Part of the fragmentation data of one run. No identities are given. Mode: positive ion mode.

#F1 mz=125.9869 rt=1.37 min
84.9606: 100%, 85.9656: 10%, 102.9701: 17%

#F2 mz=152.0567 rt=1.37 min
104.0164: 16%, 106.9897: 7%, 119.0166: 8%, 125.0394: 7%, 134.9422: 7%, 135.0314: 14%, 152.0555: 100%

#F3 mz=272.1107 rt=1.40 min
86.0959: 74%, 111.9842: 61%, 116.0551: 66%, 120.0839: 68%, 152.9843: 61%, 157.1316: 100%, 161.9993: 50%, 165.1549: 58%, 173.0941: 50%, 181.0944: 50%, 182.9962: 58%, 187.0057: 55%, 197.1293: 53%, 219.2074: 53%, 227.1418: 61%, 247.0596: 55%, 248.1595: 74%, 253.0650: 79%

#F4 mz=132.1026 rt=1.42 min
84.9614: 16%, 84.9986: 5%, 85.9746: 7%, 86.0986: 100%, 97.0258: 7%, 132.1041: 38%

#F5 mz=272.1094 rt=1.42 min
82.0293: 9%, 86.0992: 13%, 117.0602: 12%, 127.0929: 11%, 149.1317: 11%, 155.0835: 7%, 158.9936: 9%, 159.0236: 8%, 174.0983: 11%, 185.1314: 16%, 187.1054: 7%, 191.0154: 8%, 193.9757: 8%, 204.0597: 7%, 204.1346: 7%, 205.0320: 13%, 245.0688: 9%, 272.1060: 100%

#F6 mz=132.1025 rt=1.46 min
84.9531: 5%, 86.0994: 100%, 87.1037: 7%, 102.9740: 11%, 113.9641: 4%, 129.0182: 6%, 132.1026: 83%

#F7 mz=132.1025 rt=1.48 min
80.9963: 7%, 86.0993: 89%, 87.1018: 5%, 92.9497: 4%, 113.9664: 10%, 120.0264: 5%, 126.9992: 5%, 132.1029: 100%

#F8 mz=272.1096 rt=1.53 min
84.0813: 11%, 86.0999: 10%, 98.0230: 7%, 110.0691: 6%, 129.1103: 8%, 137.0844: 7%, 155.0806: 11%, 159.1133: 7%, 161.0958: 8%, 161.1375: 10%, 185.1350: 6%, 192.0669: 8%, 215.1354: 8%, 223.1010: 7%, 227.1001: 10%, 234.1183: 8%, 243.0386: 7%, 272.1075: 100%

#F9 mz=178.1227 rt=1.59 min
84.0796: 8%, 86.0977: 7%, 91.0515: 3%, 110.0725: 6%, 119.0524: 27%, 128.9491: 5%, 129.1046: 5%, 130.0877: 6%, 131.0009: 14%, 131.0585: 4%, 133.0367: 7%, 134.0167: 5%, 147.1185: 4%, 149.0023: 6%, 150.0582: 4%, 158.0361: 8%, 162.9834: 7%, 178.1211: 100%

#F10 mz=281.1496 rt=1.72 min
84.0828: 34%, 102.0553: 12%, 117.0742: 12%, 120.0822: 25%, 136.0743: 100%, 145.0671: 13%, 147.1148: 18%, 166.0753: 17%, 182.0782: 34%, 183.0838: 17%, 184.1002: 16%, 200.0682: 15%, 244.1665: 13%, 248.1369: 13%, 259.0640: 12%, 271.0650: 13%, 279.1515: 21%, 281.1482: 79%

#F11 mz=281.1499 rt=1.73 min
76.0427: 16%, 103.0684: 16%, 112.0412: 20%, 117.0764: 32%, 136.0738: 100%, 137.0760: 37%, 147.1137: 27%, 156.1145: 24%, 166.0735: 25%, 182.0776: 30%, 201.1208: 17%, 224.1553: 21%, 236.1454: 27%, 237.2183: 17%, 265.8095: 17%, 273.1196: 35%, 273.1464: 19%, 274.9744: 22%

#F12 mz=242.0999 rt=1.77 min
84.0839: 14%, 99.0139: 11%, 118.0874: 12%, 126.0899: 9%, 130.0851: 11%, 132.0427: 11%, 147.1178: 11%, 150.0510: 9%, 151.9303: 12%, 167.1201: 11%, 179.0890: 10%, 197.1266: 15%, 210.1208: 11%, 212.0777: 11%, 214.0973: 10%, 225.1797: 11%, 235.1821: 15%, 242.0983: 100%

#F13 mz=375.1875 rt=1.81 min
86.0991: 60%, 132.0810: 41%, 132.1032: 63%, 152.0586: 24%, 199.0713: 40%, 203.1033: 25%, 216.0992: 26%, 244.0940: 80%, 245.0948: 29%, 294.1405: 23%, 341.1705: 27%, 348.7017: 25%, 356.1927: 29%, 357.1750: 47%, 358.1640: 34%, 359.1907: 24%, 373.2047: 28%, 375.1859: 100%

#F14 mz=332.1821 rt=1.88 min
86.0982: 69%, 110.0727: 21%, 120.0658: 14%, 141.1040: 19%, 172.1073: 14%, 185.1653: 16%, 186.1222: 49%, 200.1013: 24%, 201.0831: 18%, 203.1382: 28%, 213.1608: 48%, 214.1203: 35%, 215.1393: 28%, 243.1341: 100%, 244.1407: 18%, 313.1862: 24%, 314.1631: 19%, 330.2039: 22%

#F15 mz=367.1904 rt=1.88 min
84.0466: 24%, 86.0991: 28%, 110.0747: 55%, 120.0731: 26%, 130.0845: 33%, 136.0776: 23%, 145.0628: 40%, 156.0827: 26%, 173.0577: 27%, 201.1250: 100%, 218.1483: 32%, 225.0993: 23%, 251.1533: 60%, 339.2163: 34%, 349.1415: 38%, 349.1901: 29%, 365.1965: 37%, 367.1873: 51%

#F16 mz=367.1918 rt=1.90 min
84.0825: 18%, 86.0974: 27%, 110.0743: 53%, 120.0797: 27%, 130.0863: 29%, 146.0638: 19%, 185.0957: 22%, 199.0707: 19%, 201.1246: 100%, 215.1395: 20%, 229.0978: 24%, 231.1708: 24%, 251.1497: 38%, 295.1259: 18%, 350.1318: 21%, 356.6850: 19%, 365.1845: 32%, 367.1902: 35%

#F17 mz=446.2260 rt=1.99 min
86.0979: 100%, 132.0833: 39%, 132.1039: 46%, 136.0783: 53%, 141.0661: 40%, 159.0806: 53%, 171.0755: 36%, 185.1009: 43%, 199.0696: 38%, 201.0875: 44%, 201.1249: 58%, 203.0988: 49%, 215.1025: 37%, 215.1366: 43%, 230.1123: 47%, 315.1331: 99%, 325.1308: 36%, 444.2409: 66%

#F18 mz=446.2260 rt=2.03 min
86.0983: 20%, 130.0480: 20%, 132.1032: 27%, 187.1071: 29%, 189.1230: 21%, 201.1211: 46%, 203.1047: 42%, 218.1161: 22%, 229.1511: 23%, 243.1330: 28%, 246.1423: 38%, 315.1299: 21%, 316.1181: 33%, 357.1786: 23%, 428.2144: 24%, 429.2024: 38%, 444.2444: 41%, 446.2237: 100%

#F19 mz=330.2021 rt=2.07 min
86.0985: 48%, 102.0563: 10%, 116.0729: 16%, 129.1000: 9%, 132.1032: 10%, 173.0917: 26%, 185.1642: 8%, 200.1058: 7%, 201.0860: 46%, 202.0954: 7%, 203.1414: 8%, 211.1443: 17%, 215.1069: 11%, 215.1413: 7%, 217.1172: 76%, 229.1526: 26%, 243.1328: 11%, 330.2010: 100%

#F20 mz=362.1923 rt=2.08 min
86.0978: 66%, 110.0749: 21%, 132.1018: 45%, 175.1221: 18%, 185.0935: 45%, 186.1112: 25%, 197.1281: 18%, 200.1289: 47%, 201.1221: 19%, 203.1024: 100%, 218.1392: 21%, 231.0984: 88%, 243.1382: 26%, 309.1785: 55%, 326.1698: 21%, 327.1900: 19%, 356.1935: 26%, 362.1889: 95%

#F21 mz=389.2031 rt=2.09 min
84.0466: 26%, 86.0986: 41%, 102.0571: 27%, 132.1015: 100%, 143.1188: 49%, 187.1064: 28%, 189.1245: 29%, 203.1383: 24%, 231.1003: 26%, 241.0810: 40%, 243.1308: 22%, 258.1100: 26%, 355.1847: 24%, 371.1888: 28%, 372.1761: 51%, 373.1991: 37%, 387.2207: 56%, 389.2008: 71%

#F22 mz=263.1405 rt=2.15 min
83.0596: 6%, 86.0974: 100%, 87.0956: 7%, 120.0835: 15%, 129.1036: 18%, 130.0907: 9%, 150.0590: 27%, 158.0489: 7%, 186.1151: 6%, 188.0710: 9%, 191.0801: 7%, 220.0638: 11%, 231.1216: 8%, 242.1484: 9%, 244.1339: 13%, 246.1314: 7%, 253.1364: 8%, 263.1406: 53%

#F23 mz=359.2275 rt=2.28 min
86.0985: 84%, 116.0741: 26%, 118.0845: 33%, 132.1044: 30%, 159.0955: 30%, 171.1149: 26%, 182.1298: 38%, 187.1089: 100%, 196.1443: 37%, 197.1278: 71%, 214.1563: 84%, 227.1008: 50%, 229.1563: 39%, 242.1485: 45%, 340.1915: 25%, 341.2206: 31%, 357.2153: 71%, 359.2264: 66%

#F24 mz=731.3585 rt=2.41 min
187.0725: 13%, 211.1093: 7%, 244.0927: 22%, 258.1036: 9%, 268.1287: 13%, 315.1273: 14%, 325.1526: 7%, 343.1656: 6%, 444.1776: 6%, 444.2134: 6%, 454.1969: 6%, 472.2079: 10%, 525.2338: 6%, 526.2539: 8%, 543.2427: 16%, 656.3279: 6%, 729.3387: 8%, 731.3570: 100%

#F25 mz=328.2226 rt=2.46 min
86.0975: 27%, 116.0704: 16%, 129.1016: 6%, 143.1180: 9%, 157.0943: 4%, 183.1480: 9%, 185.1653: 3%, 197.1291: 9%, 211.1413: 14%, 212.1500: 4%, 213.1552: 3%, 215.1385: 71%, 216.1418: 9%, 229.1540: 34%, 230.1588: 5%, 325.1607: 3%, 326.2086: 5%, 328.2220: 100%

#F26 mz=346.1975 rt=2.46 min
86.0979: 57%, 118.0874: 15%, 120.0822: 12%, 129.1044: 13%, 156.0811: 12%, 186.1215: 22%, 187.1091: 60%, 201.1218: 46%, 214.1193: 46%, 215.1017: 100%, 228.1332: 31%, 229.1168: 51%, 233.1061: 25%, 247.1305: 18%, 327.2026: 17%, 344.1809: 17%, 344.2128: 14%, 346.1942: 69%

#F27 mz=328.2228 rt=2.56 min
86.0978: 15%, 116.0719: 3%, 118.0891: 4%, 120.0782: 3%, 136.0763: 12%, 169.1349: 5%, 183.1504: 8%, 185.1676: 4%, 197.1259: 5%, 211.1442: 12%, 213.1248: 3%, 213.1584: 15%, 214.1676: 4%, 215.1390: 49%, 216.1441: 5%, 229.1559: 12%, 231.1675: 3%, 328.2220: 100%

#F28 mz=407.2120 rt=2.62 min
84.0472: 12%, 84.0827: 17%, 86.0977: 23%, 120.0814: 29%, 129.1035: 28%, 130.0856: 23%, 136.0777: 59%, 147.1153: 29%, 246.1245: 20%, 247.1086: 39%, 274.1194: 15%, 294.1779: 31%, 398.2039: 93%, 398.7113: 42%, 399.2109: 15%, 403.1599: 20%, 404.1427: 21%, 407.2099: 100%

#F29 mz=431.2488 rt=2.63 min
86.0978: 100%, 120.0826: 27%, 136.0753: 25%, 185.1658: 42%, 187.0742: 20%, 189.1209: 22%, 201.1248: 43%, 213.1595: 30%, 215.1381: 33%, 219.1328: 23%, 227.1035: 21%, 229.1567: 35%, 243.1313: 42%, 260.1606: 33%, 261.1441: 33%, 314.1695: 21%, 329.1831: 33%, 431.2481: 93%

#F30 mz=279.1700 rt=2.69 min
86.0983: 100%, 120.0817: 23%, 166.0892: 12%, 171.1135: 4%, 232.0939: 8%, 279.1694: 64%

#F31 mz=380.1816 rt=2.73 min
86.0992: 76%, 104.0537: 34%, 116.0717: 25%, 120.0836: 100%, 127.0916: 24%, 129.1012: 40%, 136.0768: 58%, 147.1148: 25%, 155.0811: 24%, 187.0717: 22%, 187.1138: 29%, 209.0930: 20%, 215.1390: 25%, 235.1080: 24%, 263.1013: 50%, 312.1500: 20%, 355.1982: 22%, 378.2012: 23%

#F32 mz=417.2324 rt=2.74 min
84.0825: 21%, 86.0979: 92%, 120.0819: 35%, 171.1142: 32%, 173.1279: 27%, 202.1065: 24%, 203.1432: 38%, 215.1359: 100%, 216.1308: 25%, 223.1071: 50%, 247.1184: 26%, 251.0991: 51%, 300.1921: 34%, 415.1208: 21%, 415.1956: 31%, 415.2575: 27%, 415.2851: 26%, 417.2346: 89%

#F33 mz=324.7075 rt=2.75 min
84.0821: 20%, 86.0972: 71%, 120.0820: 100%, 129.1014: 23%, 130.0877: 17%, 132.1083: 18%, 185.1629: 15%, 186.1190: 19%, 199.1809: 52%, 200.1757: 17%, 225.1155: 16%, 228.1778: 20%, 229.1582: 20%, 235.1145: 19%, 275.1785: 20%, 306.6796: 16%, 323.1696: 16%, 324.7070: 22%

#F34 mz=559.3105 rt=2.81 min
86.0979: 28%, 120.0811: 25%, 166.0840: 23%, 171.1111: 29%, 173.1301: 25%, 201.1234: 38%, 215.1407: 38%, 272.1610: 39%, 331.2011: 22%, 357.1784: 54%, 431.2284: 21%, 556.2719: 29%, 556.3273: 26%, 556.7633: 26%, 557.2719: 36%, 557.3208: 39%, 557.7854: 50%, 559.3110: 100%

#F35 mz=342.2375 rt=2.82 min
84.0813: 5%, 86.0977: 25%, 116.0743: 7%, 120.0791: 12%, 121.1029: 6%, 127.0494: 6%, 163.0748: 6%, 166.0844: 9%, 183.1480: 9%, 209.1290: 14%, 211.1432: 10%, 213.1553: 5%, 227.1739: 15%, 229.1553: 54%, 230.1575: 10%, 265.1366: 6%, 340.1726: 6%, 342.2372: 100%

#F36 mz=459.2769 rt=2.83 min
86.0980: 65%, 129.1028: 20%, 136.0776: 40%, 159.0935: 30%, 160.0779: 22%, 199.1106: 21%, 201.1213: 22%, 211.1081: 21%, 215.1402: 100%, 217.1541: 20%, 228.1348: 50%, 229.1521: 87%, 245.1883: 22%, 337.1734: 34%, 341.2216: 26%, 342.2000: 48%, 457.2365: 43%, 459.2789: 63%

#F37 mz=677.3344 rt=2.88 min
136.0769: 42%, 171.0759: 23%, 186.0861: 22%, 187.1442: 20%, 189.0890: 21%, 201.1220: 17%, 217.0786: 37%, 256.1130: 18%, 300.1211: 28%, 312.1464: 18%, 346.1341: 33%, 415.1555: 18%, 433.1618: 29%, 434.1611: 18%, 546.2340: 19%, 674.3489: 48%, 675.3328: 27%, 677.3390: 100%

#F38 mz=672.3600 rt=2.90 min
86.1029: 30%, 157.0993: 21%, 213.0946: 23%, 226.1188: 21%, 227.1050: 32%, 229.1541: 53%, 242.1525: 20%, 339.2246: 19%, 357.1828: 20%, 370.0706: 24%, 414.1938: 36%, 445.2510: 21%, 551.9414: 24%, 669.3828: 21%, 669.8334: 25%, 670.2805: 27%, 670.4028: 21%, 672.3604: 100%

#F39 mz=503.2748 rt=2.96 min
86.0974: 100%, 132.1035: 26%, 147.0783: 59%, 166.0863: 25%, 197.1336: 37%, 199.1859: 25%, 201.1261: 28%, 213.1604: 25%, 215.1387: 48%, 217.1147: 32%, 229.0745: 21%, 245.1847: 38%, 371.1941: 45%, 372.1719: 33%, 484.2442: 24%, 500.2849: 31%, 501.2816: 23%, 503.2791: 64%

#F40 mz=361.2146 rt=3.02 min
84.0478: 20%, 86.0983: 100%, 110.0709: 26%, 116.0732: 31%, 120.0802: 21%, 160.1304: 23%, 166.0583: 19%, 178.1349: 22%, 197.1299: 100%, 201.0867: 22%, 215.1351: 29%, 225.1224: 20%, 229.1555: 53%, 234.1193: 30%, 235.1108: 23%, 245.1264: 24%, 251.1510: 23%, 348.2079: 23%

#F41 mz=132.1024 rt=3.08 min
86.0989: 100%, 87.1016: 8%, 116.0272: 8%, 132.1021: 88%

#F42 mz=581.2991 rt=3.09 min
84.0422: 19%, 84.0857: 19%, 120.0820: 100%, 121.0847: 20%, 136.0785: 24%, 155.0829: 28%, 201.1234: 29%, 203.1420: 20%, 213.0934: 17%, 217.1160: 18%, 265.1530: 54%, 357.2163: 54%, 385.2191: 65%, 449.2251: 29%, 522.7609: 34%, 523.2581: 25%, 579.3020: 28%, 581.2939: 59%

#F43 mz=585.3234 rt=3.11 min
86.0982: 7%, 120.0842: 11%, 155.0850: 21%, 158.1167: 8%, 213.1225: 7%, 226.1184: 25%, 229.1146: 7%, 229.1549: 9%, 231.1147: 7%, 244.0932: 10%, 357.2137: 100%, 358.2181: 8%, 359.2171: 8%, 454.2307: 11%, 582.8211: 8%, 583.2911: 12%, 583.7711: 9%, 585.3311: 35%

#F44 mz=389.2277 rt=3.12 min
86.0987: 57%, 120.0819: 37%, 129.1049: 16%, 147.1138: 35%, 148.0726: 17%, 159.1158: 17%, 166.0884: 35%, 185.1600: 20%, 187.0697: 30%, 189.0741: 25%, 191.1172: 59%, 192.1212: 16%, 219.1120: 33%, 249.1194: 16%, 261.1337: 22%, 371.1336: 19%, 387.2439: 26%, 389.2302: 100%

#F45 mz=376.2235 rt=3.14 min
86.0984: 56%, 120.0849: 17%, 171.0914: 12%, 177.1004: 12%, 185.1670: 47%, 187.0883: 20%, 187.1487: 14%, 201.1239: 10%, 213.1596: 40%, 217.1321: 30%, 229.1549: 70%, 244.1048: 18%, 245.1317: 28%, 246.1350: 13%, 263.1431: 17%, 356.1983: 11%, 374.1644: 10%, 376.2214: 100%

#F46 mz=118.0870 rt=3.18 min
76.9309: 8%, 118.0885: 100%

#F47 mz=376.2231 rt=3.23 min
86.0983: 25%, 104.0576: 8%, 120.0810: 20%, 159.0904: 8%, 171.1162: 10%, 188.0713: 22%, 205.0962: 41%, 206.0979: 7%, 213.1632: 7%, 217.1365: 19%, 218.1344: 5%, 229.1546: 20%, 233.1609: 6%, 245.1309: 18%, 247.1464: 9%, 263.1402: 21%, 374.1552: 6%, 376.2212: 100%

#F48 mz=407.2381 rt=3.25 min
86.0990: 22%, 87.1019: 10%, 116.0730: 9%, 120.0822: 18%, 128.1076: 28%, 132.1035: 12%, 159.0887: 15%, 233.1674: 10%, 245.1850: 36%, 249.1229: 12%, 274.1127: 21%, 277.1228: 13%, 277.1587: 9%, 287.1958: 100%, 288.1966: 20%, 323.1951: 17%, 371.2148: 10%, 407.2349: 55%

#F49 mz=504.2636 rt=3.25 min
86.0980: 100%, 120.0823: 65%, 132.1025: 48%, 155.0787: 34%, 173.1251: 35%, 195.0873: 64%, 229.1166: 36%, 229.1558: 52%, 242.1475: 36%, 251.1475: 31%, 308.1644: 33%, 357.2129: 75%, 403.1989: 50%, 438.7142: 93%, 439.7256: 34%, 495.2483: 38%, 502.3042: 37%, 504.2573: 86%

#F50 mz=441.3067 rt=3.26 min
86.0994: 30%, 146.0606: 13%, 169.1053: 14%, 173.1178: 14%, 183.1469: 16%, 185.1692: 33%, 186.0887: 17%, 197.1360: 14%, 211.1430: 42%, 213.1616: 33%, 229.1535: 100%, 326.2087: 13%, 326.2416: 24%, 327.2461: 14%, 328.2202: 18%, 369.1955: 16%, 439.2819: 38%, 441.3042: 99%

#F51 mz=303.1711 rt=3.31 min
118.0661: 12%, 132.1004: 11%, 137.0600: 13%, 173.0946: 14%, 180.1031: 100%, 211.0792: 14%, 232.9276: 11%, 239.0172: 11%, 240.1168: 13%, 251.0167: 14%, 251.1320: 14%, 265.1282: 19%, 266.1221: 14%, 287.1727: 14%, 294.0684: 13%, 301.1326: 19%, 301.2055: 12%, 303.1685: 53%

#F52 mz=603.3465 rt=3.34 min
115.0883: 13%, 120.0811: 33%, 187.1100: 14%, 187.1463: 13%, 215.1370: 84%, 216.1433: 22%, 233.1606: 18%, 261.1617: 20%, 318.1811: 24%, 319.1855: 18%, 389.2120: 27%, 486.2546: 12%, 494.2909: 12%, 600.8684: 12%, 601.3346: 31%, 601.3990: 33%, 601.8022: 12%, 603.3470: 100%

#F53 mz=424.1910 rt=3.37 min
86.0974: 10%, 110.0729: 8%, 120.0822: 12%, 122.9888: 8%, 130.0960: 9%, 149.1044: 8%, 166.0870: 17%, 180.1010: 100%, 181.1044: 18%, 196.1358: 12%, 242.1238: 8%, 254.0678: 10%, 303.1701: 73%, 304.1767: 9%, 330.2226: 9%, 359.1257: 8%, 381.2163: 9%, 404.2419: 7%

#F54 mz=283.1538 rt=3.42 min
108.0919: 12%, 120.0825: 11%, 121.0899: 10%, 163.0706: 10%, 163.1434: 10%, 165.0889: 16%, 166.9590: 13%, 167.1435: 10%, 167.9663: 10%, 178.0820: 12%, 183.0448: 10%, 189.1280: 43%, 216.0618: 10%, 219.1373: 100%, 220.0987: 11%, 220.1361: 28%, 265.2522: 19%, 269.1531: 14%

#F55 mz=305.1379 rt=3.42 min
86.0989: 22%, 113.1091: 14%, 121.0351: 17%, 147.0891: 10%, 172.0931: 12%, 180.1009: 28%, 181.1043: 11%, 189.0722: 12%, 192.1049: 13%, 212.1135: 14%, 225.1660: 15%, 230.0975: 13%, 252.1427: 21%, 258.1538: 10%, 287.2004: 11%, 303.1194: 31%, 303.1677: 19%, 305.1338: 100%

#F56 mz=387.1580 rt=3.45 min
126.0895: 4%, 180.1019: 100%, 181.1068: 10%, 303.1688: 17%, 304.1679: 5%, 305.1832: 27%, 306.1847: 4%

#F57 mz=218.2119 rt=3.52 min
155.0706: 10%, 167.0149: 7%, 177.9446: 11%, 189.0733: 11%, 195.0143: 16%, 196.0177: 11%, 218.2109: 100%

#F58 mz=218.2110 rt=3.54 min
125.0710: 10%, 131.0001: 10%, 147.9962: 13%, 159.0143: 11%, 165.1393: 12%, 185.0288: 9%, 191.0246: 7%, 194.1400: 8%, 194.9209: 7%, 195.0231: 22%, 197.1279: 18%, 200.2173: 14%, 204.1370: 13%, 207.1033: 10%, 207.1393: 7%, 216.1478: 9%, 218.2129: 100%

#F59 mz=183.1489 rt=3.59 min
97.9709: 18%, 115.9723: 12%, 115.9901: 11%, 125.9684: 14%, 131.9581: 9%, 141.0526: 9%, 141.9593: 37%, 147.0384: 8%, 156.1368: 76%, 158.1439: 6%, 159.9673: 25%, 160.9718: 15%, 161.0648: 20%, 165.0945: 13%, 167.0625: 14%, 167.1143: 13%, 180.8686: 7%, 183.1480: 100%

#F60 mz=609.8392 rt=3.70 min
86.0975: 19%, 110.0712: 11%, 120.0818: 23%, 136.0744: 16%, 185.1629: 12%, 215.1381: 13%, 228.1291: 11%, 263.1426: 12%, 343.1661: 16%, 344.1719: 13%, 503.7607: 25%, 586.2636: 13%, 601.3755: 12%, 606.3765: 13%, 607.1963: 12%, 607.3201: 29%, 607.8507: 18%, 609.8362: 100%

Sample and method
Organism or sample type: Mus musculus
Mass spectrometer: maXis
Preparation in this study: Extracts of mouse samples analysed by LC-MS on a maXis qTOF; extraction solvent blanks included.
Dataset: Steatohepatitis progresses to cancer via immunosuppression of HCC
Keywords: HCC, NAFLD, NASH
Repository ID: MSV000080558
